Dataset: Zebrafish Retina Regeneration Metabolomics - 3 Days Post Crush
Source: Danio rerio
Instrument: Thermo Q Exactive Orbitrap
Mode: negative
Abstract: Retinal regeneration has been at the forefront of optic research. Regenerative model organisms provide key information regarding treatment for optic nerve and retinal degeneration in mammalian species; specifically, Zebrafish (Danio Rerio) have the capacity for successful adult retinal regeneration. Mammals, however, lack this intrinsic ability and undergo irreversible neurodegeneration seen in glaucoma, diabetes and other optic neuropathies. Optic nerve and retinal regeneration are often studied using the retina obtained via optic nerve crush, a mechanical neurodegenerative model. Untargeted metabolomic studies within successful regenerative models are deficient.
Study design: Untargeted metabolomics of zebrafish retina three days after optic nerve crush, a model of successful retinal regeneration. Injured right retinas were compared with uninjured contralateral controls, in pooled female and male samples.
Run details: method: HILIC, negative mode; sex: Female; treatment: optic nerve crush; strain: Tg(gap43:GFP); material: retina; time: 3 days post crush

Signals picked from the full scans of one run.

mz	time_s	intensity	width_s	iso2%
176.895	321	4.4e4	46	-
233.867	321	3.4e4	9	-
234.970	321	2.7e4	12	-
450.822	321	2.5e4	13	-
126.019	321	2.4e4	16	-
151.005	321	2.2e4	8	-
393.964	322	1.1e5	46	-
371.901	322	7.5e4	45	-
233.103	322	7.0e4	32	-
122.024	322	5.9e4	38	-
316.848	322	5.7e4	13	-
194.910	322	5.4e4	9	-
340.797	322	5.4e4	18	-
158.892	322	4.5e4	13	-
103.956	322	3.8e4	87	-
317.849	322	3.5e4	9	-
332.851	322	3.2e4	23	-
111.044	322	2.4e4	9	-
196.902	323	2.1e5	50	-
236.871	323	1.8e5	13	-
351.861	323	1.5e5	39	-
133.013	323	1.3e5	37	-
196.910	323	1.3e5	51	-
392.906	323	8.5e4	44	-
76.969	323	6.4e4	38	-
278.001	323	6.1e4	29	-
96.975	323	5.7e4	34	-
130.058	323	5.2e4	55	-
269.213	323	4.4e4	61	-
530.904	323	2.8e4	7	-
156.997	324	1.6e5	40	-
219.007	324	4.3e4	49	-
456.997	324	3.1e4	13	-
168.030	324	3.1e4	68	-
197.012	324	2.8e4	32	-
180.041	324	2.7e4	8	-
126.030	325	2.1e5	68	-
141.013	325	1.2e5	9	-
262.990	325	7.9e4	25	-
141.055	325	5.3e4	73	-
144.066	325	4.0e4	42	-
314.848	325	3.9e4	14	-
162.086	325	3.4e4	30	-
454.902	325	3.1e4	9	-
474.909	325	2.9e4	5	-
91.003	325	2.4e4	7	-
135.075	326	2.3e5	34	-
452.906	326	6.5e4	13	-
453.904	326	5.7e4	12	-
170.090	326	5.1e4	136	-
474.969	326	4.7e4	34	-
161.893	326	4.7e4	17	-
134.091	326	3.9e4	39	-
434.933	326	3.2e4	19	-
164.102	326	3.1e4	20	-
556.972	326	2.7e4	9	-
134.024	326	2.6e4	12	-
314.931	327	1.4e5	15	-
165.019	327	8.8e4	43	-
130.050	327	8.4e4	37	-
192.955	327	7.3e4	46	-
160.892	327	6.9e4	16	-
204.904	327	5.9e4	13	-
202.903	327	4.6e4	14	-
116.021	327	4.5e4	53	-
198.905	327	3.5e4	10	-
534.909	327	3.4e4	5	-
203.904	327	3.3e4	10	-
303.962	327	3.3e4	25	-
139.014	327	2.9e4	28	-
187.134	327	2.6e4	39	-
116.941	327	2.6e4	8	-
398.983	328	2.2e5	12	-
399.981	328	2.0e5	13	-
123.008	328	1.7e5	60	-
162.893	328	1.3e5	13	-
400.978	328	9.7e4	8	-
115.020	328	3.6e4	70	-
166.014	328	2.5e4	7	-
481.984	329	1.2e5	19	-
216.013	329	9.4e4	35	-
116.071	329	6.9e4	85	-
128.017	329	5.9e4	48	-
562.989	329	5.4e4	10	-
213.150	329	5.3e4	48	-
563.987	329	4.9e4	15	-
535.907	329	4.3e4	6	-
381.010	330	1.9e5	18	-
480.986	330	1.2e5	12	-
463.013	330	1.1e5	17	-
162.019	330	8.7e4	50	-
234.959	330	8.3e4	10	-
140.998	330	7.0e4	5	-
545.017	330	5.1e4	14	-
136.040	330	4.2e4	109	-
116.914	330	4.1e4	55	-
482.981	330	4.0e4	10	-
133.923	330	3.8e4	6	-
320.998	330	3.7e4	13	-
163.039	330	3.5e4	51	-
